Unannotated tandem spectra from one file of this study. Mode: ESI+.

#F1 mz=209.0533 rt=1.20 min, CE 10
191.0372 1
209.0534 100

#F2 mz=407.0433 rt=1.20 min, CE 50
56.9644 5
117.0393 23
119.0185 24
127.0236 8
135.0498 27
137.0291 13
145.0342 100
146.0348 8
154.9689 4
159.0498 9
161.0291 6
163.0448 44
171.0134 5
175.0811 6
185.0655 14
187.0448 5
189.0240 11
201.0604 8
211.0448 9
213.0604 9
215.0158 22
239.0397 5

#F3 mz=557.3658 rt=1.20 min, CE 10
168.0630 1
209.0534 3
231.0354 1
371.0623 14
371.0898 1
372.0648 1
372.0882 1
408.0366 1
409.0430 2
411.0816 1
427.0544 7
439.0815 4
440.0852 1
539.1285 1
557.3654 100

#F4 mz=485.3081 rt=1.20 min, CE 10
226.0450 1
485.3081 100

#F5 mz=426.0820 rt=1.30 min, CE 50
56.9649 10
121.9913 5
140.0019 74
158.0125 100
159.0158 2
167.9968 8
176.0230 18
186.0074 47
204.0180 67
205.0291 2
222.0285 13
223.0393 8
251.0339 3
269.0446 6

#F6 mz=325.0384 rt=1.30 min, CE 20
174.0137 100
175.0172 3
192.0379 3
308.1128 2
325.0383 6

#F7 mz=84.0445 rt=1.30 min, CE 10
56.0496 4
84.0445 100

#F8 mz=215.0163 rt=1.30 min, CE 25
70.0649 1
72.0806 1
81.0334 2
84.0442 1
84.0805 1
86.0961 1
90.9031 1
126.0912 1
131.9297 1
149.9403 5
151.9379 2
154.9950 1
165.9922 2
166.1225 1
169.0107 6
180.0680 1
191.9716 1
193.0019 1
196.0967 1
196.1332 1
197.0057 2
215.0162 100

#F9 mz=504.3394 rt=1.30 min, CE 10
503.3574 1
504.3391 100

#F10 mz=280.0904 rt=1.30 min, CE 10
149.0230 1
238.9513 1
263.0638 1
280.0904 100

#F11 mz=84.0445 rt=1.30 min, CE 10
56.0496 6
84.0444 100

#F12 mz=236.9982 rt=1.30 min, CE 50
55.0539 3
56.0492 50
56.9645 5
57.0526 21
60.0441 3
62.9815 100
67.0539 2
68.9968 3
69.0332 3
74.0598 7
75.0631 3
84.0441 4
86.0598 7
87.0631 4
90.9030 6
92.8999 2
102.0547 8
103.0128 11
103.0580 6
132.9870 4
133.0687 3
146.0599 10

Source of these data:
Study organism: Homo sapiens
Title: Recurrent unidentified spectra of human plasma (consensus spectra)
